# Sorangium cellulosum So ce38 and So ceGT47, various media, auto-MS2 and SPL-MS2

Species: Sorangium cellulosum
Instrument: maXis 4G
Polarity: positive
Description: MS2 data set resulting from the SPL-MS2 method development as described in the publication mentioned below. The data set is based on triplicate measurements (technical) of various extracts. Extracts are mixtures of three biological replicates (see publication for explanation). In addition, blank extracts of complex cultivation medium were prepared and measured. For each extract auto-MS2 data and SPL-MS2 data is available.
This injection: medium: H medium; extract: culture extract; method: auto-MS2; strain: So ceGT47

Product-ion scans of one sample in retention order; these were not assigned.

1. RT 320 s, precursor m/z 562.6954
ion 169.097: 19 / ion 203.138: 7 / ion 229.117: 4 /
ion 235.108: 27 / ion 236.108: 6 / ion 247.112: 6 /
ion 263.104: 12 / ion 300.192: 100 / ion 301.194: 24 /
ion 360.155: 14 / ion 431.190: 5 / ion 465.211: 6

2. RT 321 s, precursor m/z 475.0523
ion 183.151: 17 / ion 185.166: 8 / ion 197.127: 10 /
ion 201.122: 8 / ion 205.099: 9 / ion 211.145: 29 /
ion 217.134: 20 / ion 219.149: 21 / ion 229.154: 100 /
ion 230.159: 12 / ion 245.128: 32 / ion 246.132: 10 /
ion 247.144: 12 / ion 263.138: 10 / ion 265.153: 9 /
ion 279.170: 8 / ion 283.144: 17 / ion 310.215: 9 /
ion 328.702: 8 / ion 362.206: 18 / ion 376.222: 15 /
ion 377.225: 9

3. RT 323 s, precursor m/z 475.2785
ion 211.145: 5 / ion 217.133: 8 / ion 219.150: 13 /
ion 229.155: 100 / ion 230.158: 12 / ion 245.128: 6 /
ion 247.144: 5 / ion 283.144: 6 / ion 376.224: 6

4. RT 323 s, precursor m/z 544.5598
ion 173.092: 100 / ion 174.096: 10 / ion 197.128: 16 /
ion 217.133: 7 / ion 225.125: 7 / ion 245.128: 8 /
ion 320.159: 34 / ion 321.162: 6

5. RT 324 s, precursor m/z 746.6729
ion 229.154: 19 / ion 244.130: 23 / ion 261.159: 86 /
ion 274.140: 67 / ion 322.185: 34 / ion 357.210: 20 /
ion 360.228: 89 / ion 387.192: 28 / ion 407.265: 20 /
ion 445.317: 21 / ion 465.206: 77 / ion 466.210: 24 /
ion 473.314: 24 / ion 482.233: 100 / ion 483.228: 39 /
ion 502.233: 22 / ion 524.219: 22 / ion 563.255: 21 /
ion 564.279: 19 / ion 599.316: 54 / ion 600.316: 27 /
ion 729.349: 28

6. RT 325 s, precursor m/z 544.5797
ion 173.093: 100 / ion 174.095: 13 / ion 197.129: 23 /
ion 201.123: 5 / ion 213.158: 6 / ion 217.134: 6 /
ion 225.124: 12 / ion 244.164: 4 / ion 245.127: 10 /
ion 261.123: 4 / ion 263.139: 5 / ion 320.159: 58 /
ion 321.163: 13 / ion 372.190: 6 / ion 429.275: 5 /
ion 475.288: 6 / ion 513.265: 4 / ion 526.260: 4

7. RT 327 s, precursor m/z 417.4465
ion 159.092: 19 / ion 170.061: 14 / ion 171.064: 6 /
ion 186.128: 17 / ion 187.087: 29 / ion 196.111: 9 /
ion 199.124: 6 / ion 206.156: 6 / ion 211.143: 9 /
ion 213.138: 29 / ion 231.171: 15 / ion 241.134: 51 /
ion 242.138: 10 / ion 258.160: 100 / ion 259.164: 14 /
ion 260.166: 6 / ion 269.128: 6 / ion 284.108: 7 /
ion 286.154: 12 / ion 287.156: 8 / ion 399.222: 6 /
ion 400.217: 8

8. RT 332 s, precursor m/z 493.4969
ion 166.087: 7 / ion 187.144: 32 / ion 188.149: 5 /
ion 189.102: 7 / ion 215.139: 11 / ion 217.135: 10 /
ion 219.149: 6 / ion 231.170: 23 / ion 232.174: 9 /
ion 235.108: 100 / ion 236.110: 14 / ion 245.129: 8 /
ion 253.151: 5 / ion 263.102: 73 / ion 264.105: 13 /
ion 279.169: 10 / ion 280.169: 5 / ion 287.147: 9 /
ion 362.171: 9

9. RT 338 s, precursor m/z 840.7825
ion 217.133: 13 / ion 230.077: 16 / ion 245.128: 27 /
ion 327.094: 9 / ion 332.159: 18 / ion 344.119: 48 /
ion 345.122: 8 / ion 424.145: 35 / ion 441.171: 13 /
ion 479.227: 10 / ion 497.238: 100 / ion 498.241: 30 /
ion 543.218: 13 / ion 560.244: 14 / ion 571.213: 22 /
ion 588.240: 21 / ion 611.281: 20 / ion 658.247: 17 /
ion 675.273: 26 / ion 676.272: 12 / ion 726.307: 10 /
ion 823.323: 11

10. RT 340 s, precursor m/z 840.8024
ion 217.133: 21 / ion 229.157: 12 / ion 245.129: 26 /
ion 332.159: 12 / ion 344.120: 42 / ion 424.146: 23 /
ion 425.149: 15 / ion 441.172: 18 / ion 453.267: 12 /
ion 497.239: 100 / ion 498.242: 29 / ion 571.213: 25 /
ion 588.241: 21 / ion 611.281: 14 / ion 658.241: 13 /
ion 675.272: 15 / ion 676.274: 12 / ion 726.312: 12 /
ion 823.326: 16 / ion 837.386: 12 / ion 837.460: 36 /
ion 838.464: 26

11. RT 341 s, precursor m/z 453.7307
ion 183.150: 22 / ion 197.129: 14 / ion 211.144: 41 /
ion 227.175: 5 / ion 229.155: 100 / ion 230.158: 13 /
ion 245.185: 12 / ion 251.155: 6 / ion 258.161: 5 /
ion 279.148: 7 / ion 324.227: 8 / ion 342.238: 31 /
ion 343.243: 5

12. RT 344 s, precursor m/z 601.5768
ion 209.055: 10 / ion 217.134: 64 / ion 218.135: 11 /
ion 226.083: 11 / ion 245.129: 33 / ion 263.137: 9 /
ion 278.115: 23 / ion 279.169: 28 / ion 295.139: 37 /
ion 323.134: 100 / ion 324.136: 24 / ion 376.223: 73 /
ion 377.226: 22 / ion 378.228: 9 / ion 385.151: 11 /
ion 425.179: 21 / ion 442.207: 41 / ion 443.209: 13 /
ion 470.202: 10 / ion 501.236: 9 / ion 584.270: 10 /
ion 585.273: 7

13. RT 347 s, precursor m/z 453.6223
ion 199.181: 10 / ion 227.177: 100 / ion 228.180: 17

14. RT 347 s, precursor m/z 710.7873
ion 227.177: 60 / ion 228.179: 9 / ion 240.171: 15 /
ion 268.166: 9 / ion 310.212: 4 / ion 339.238: 5 /
ion 351.202: 28 / ion 352.204: 6 / ion 367.234: 5 /
ion 379.197: 50 / ion 380.200: 11 / ion 429.269: 6 /
ion 464.286: 100 / ion 465.289: 23 / ion 466.292: 4 /
ion 492.282: 77 / ion 493.284: 20 / ion 494.286: 5 /
ion 563.354: 14 / ion 591.349: 26 / ion 592.351: 6 /
ion 692.396: 5

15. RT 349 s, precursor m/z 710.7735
ion 211.144: 4 / ion 227.176: 9 / ion 240.171: 15 /
ion 268.165: 8 / ion 339.239: 5 / ion 351.202: 31 /
ion 352.205: 8 / ion 367.235: 5 / ion 368.218: 5 /
ion 379.197: 44 / ion 380.200: 13 / ion 429.269: 5 /
ion 464.286: 100 / ion 465.288: 23 / ion 466.291: 6 /
ion 492.280: 79 / ion 493.283: 18 / ion 563.352: 14 /
ion 564.355: 5 / ion 591.349: 23 / ion 592.352: 8 /
ion 692.396: 7

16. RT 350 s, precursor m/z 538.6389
ion 169.134: 37 / ion 170.136: 6 / ion 183.114: 15 /
ion 197.129: 55 / ion 198.132: 7 / ion 211.105: 7 /
ion 225.123: 5 / ion 227.176: 61 / ion 228.133: 7 /
ion 228.179: 6 / ion 231.171: 19 / ion 234.122: 6 /
ion 308.161: 57 / ion 309.163: 13 / ion 311.128: 5 /
ion 313.156: 6 / ion 328.222: 100 / ion 329.224: 21 /
ion 330.229: 5 / ion 379.233: 15 / ion 380.235: 5 /
ion 407.227: 9

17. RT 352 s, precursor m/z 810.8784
ion 221.102: 9 / ion 229.155: 29 / ion 249.097: 17 /
ion 267.110: 6 / ion 308.133: 6 / ion 318.119: 18 /
ion 336.130: 39 / ion 337.131: 7 / ion 376.221: 30 /
ion 377.225: 9 / ion 389.192: 13 / ion 407.203: 36 /
ion 408.207: 6 / ion 417.186: 40 / ion 418.192: 10 /
ion 435.197: 100 / ion 436.201: 33 / ion 554.269: 38 /
ion 555.273: 15 / ion 582.265: 94 / ion 583.267: 32 /
ion 584.272: 8

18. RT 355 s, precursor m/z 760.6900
ion 215.104: 10 / ion 229.117: 11 / ion 279.171: 12 /
ion 322.185: 9 / ion 350.182: 23 / ion 362.169: 44 /
ion 363.172: 11 / ion 423.184: 10 / ion 426.167: 7 /
ion 461.239: 33 / ion 462.242: 14 / ion 465.208: 35 /
ion 466.212: 11 / ion 482.234: 100 / ion 483.238: 32 /
ion 484.241: 9 / ion 574.317: 7 / ion 578.289: 10 /
ion 595.320: 8 / ion 613.330: 25 / ion 614.331: 13 /
ion 743.365: 7

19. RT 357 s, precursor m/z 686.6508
ion 155.082: 10 / ion 183.149: 9 / ion 211.144: 47 /
ion 231.170: 13 / ion 240.171: 14 / ion 256.108: 15 /
ion 268.165: 51 / ion 274.119: 23 / ion 302.111: 14 /
ion 328.223: 84 / ion 329.226: 16 / ion 359.134: 17 /
ion 383.169: 11 / ion 385.244: 100 / ion 386.247: 16 /
ion 456.185: 9 / ion 466.260: 10 / ion 541.275: 17 /
ion 569.271: 38 / ion 570.271: 13 / ion 571.323: 9 /
ion 668.338: 8

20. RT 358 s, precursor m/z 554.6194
ion 183.149: 43 / ion 184.153: 6 / ion 185.164: 11 /
ion 211.145: 67 / ion 212.148: 8 / ion 213.160: 9 /
ion 229.154: 20 / ion 245.186: 22 / ion 300.192: 5 /
ion 310.213: 5 / ion 324.227: 7 / ion 328.224: 4 /
ion 342.238: 100 / ion 343.241: 19

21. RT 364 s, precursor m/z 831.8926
ion 229.118: 18 / ion 244.129: 36 / ion 245.132: 5 /
ion 247.144: 9 / ion 357.212: 13 / ion 360.226: 4 /
ion 376.186: 93 / ion 377.189: 20 / ion 447.259: 9 /
ion 475.254: 100 / ion 476.256: 28 / ion 477.259: 6 /
ion 560.342: 5 / ion 588.338: 39 / ion 589.339: 13

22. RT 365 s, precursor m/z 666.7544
ion 226.082: 4 / ion 229.155: 100 / ion 230.158: 10 /
ion 280.127: 4 / ion 297.155: 29 / ion 298.159: 5 /
ion 325.150: 55 / ion 326.153: 8 / ion 342.238: 8 /
ion 410.239: 12 / ion 438.233: 13 / ion 475.253: 6

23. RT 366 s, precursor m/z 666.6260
ion 211.142: 5 / ion 226.082: 8 / ion 229.155: 100 /
ion 230.158: 14 / ion 280.128: 5 / ion 297.155: 40 /
ion 298.158: 7 / ion 325.150: 67 / ion 326.154: 11 /
ion 342.238: 9 / ion 410.238: 18 / ion 411.240: 8 /
ion 438.234: 17 / ion 439.238: 5 / ion 521.290: 5 /
ion 523.259: 4 / ion 588.297: 4

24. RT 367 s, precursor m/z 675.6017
ion 203.140: 6 / ion 211.107: 8 / ion 229.155: 9 /
ion 233.128: 100 / ion 234.130: 14 / ion 235.107: 7 /
ion 256.096: 6 / ion 261.123: 59 / ion 262.125: 8 /
ion 263.137: 6 / ion 300.191: 7 / ion 308.161: 36 /
ion 309.161: 9 / ion 325.148: 6 / ion 368.160: 27 /
ion 369.163: 8 / ion 443.227: 6 / ion 447.204: 9 /
ion 465.212: 91 / ion 466.214: 25 / ion 467.218: 8 /
ion 673.358: 6

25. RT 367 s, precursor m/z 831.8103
ion 201.125: 6 / ion 211.145: 7 / ion 213.157: 5 /
ion 229.118: 28 / ion 230.117: 5 / ion 244.128: 51 /
ion 245.133: 6 / ion 302.102: 7 / ion 331.163: 7 /
ion 357.212: 19 / ion 358.216: 5 / ion 376.185: 100 /
ion 377.187: 23 / ion 378.194: 7 / ion 447.257: 9 /
ion 455.252: 5 / ion 475.254: 99 / ion 476.258: 30 /
ion 477.260: 7 / ion 588.337: 33 / ion 589.342: 9 /
ion 590.344: 5

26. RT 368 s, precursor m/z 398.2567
ion 159.081: 5 / ion 172.097: 18 / ion 187.077: 4 /
ion 187.113: 9 / ion 204.103: 15 / ion 215.106: 22 /
ion 216.109: 6 / ion 232.133: 4 / ion 233.118: 5 /
ion 243.101: 7 / ion 260.129: 9 / ion 261.113: 13 /
ion 274.107: 8 / ion 278.138: 100 / ion 279.142: 14

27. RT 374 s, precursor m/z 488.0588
ion 166.086: 4 / ion 183.149: 7 / ion 197.128: 6 /
ion 229.155: 100 / ion 230.157: 16 / ion 231.112: 22 /
ion 233.167: 4 / ion 245.128: 6 / ion 259.108: 5 /
ion 265.155: 8 / ion 342.237: 6

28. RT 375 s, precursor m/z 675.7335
ion 169.098: 11 / ion 203.139: 5 / ion 217.134: 4 /
ion 229.118: 15 / ion 245.129: 6 / ion 300.192: 100 /
ion 301.195: 19 / ion 316.165: 5 / ion 376.186: 13 /
ion 388.149: 6 / ion 447.259: 25 / ion 448.262: 6 /
ion 473.236: 7 / ion 544.274: 6

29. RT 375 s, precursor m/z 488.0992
ion 183.150: 5 / ion 187.086: 7 / ion 197.130: 13 /
ion 219.148: 6 / ion 226.119: 5 / ion 229.154: 100 /
ion 230.158: 20 / ion 231.114: 13 / ion 244.109: 9 /
ion 245.130: 7 / ion 265.154: 18 / ion 300.193: 10 /
ion 324.189: 11 / ion 356.158: 6 / ion 447.263: 6

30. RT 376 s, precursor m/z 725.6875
ion 247.145: 6 / ion 261.139: 4 / ion 302.097: 4 /
ion 320.171: 27 / ion 321.176: 7 / ion 348.166: 100 /
ion 349.169: 18 / ion 467.239: 12 / ion 469.246: 5 /
ion 495.234: 71 / ion 496.238: 18 / ion 497.240: 6 /
ion 515.296: 5 / ion 566.307: 5 / ion 594.301: 27 /
ion 595.302: 9 / ion 596.306: 5
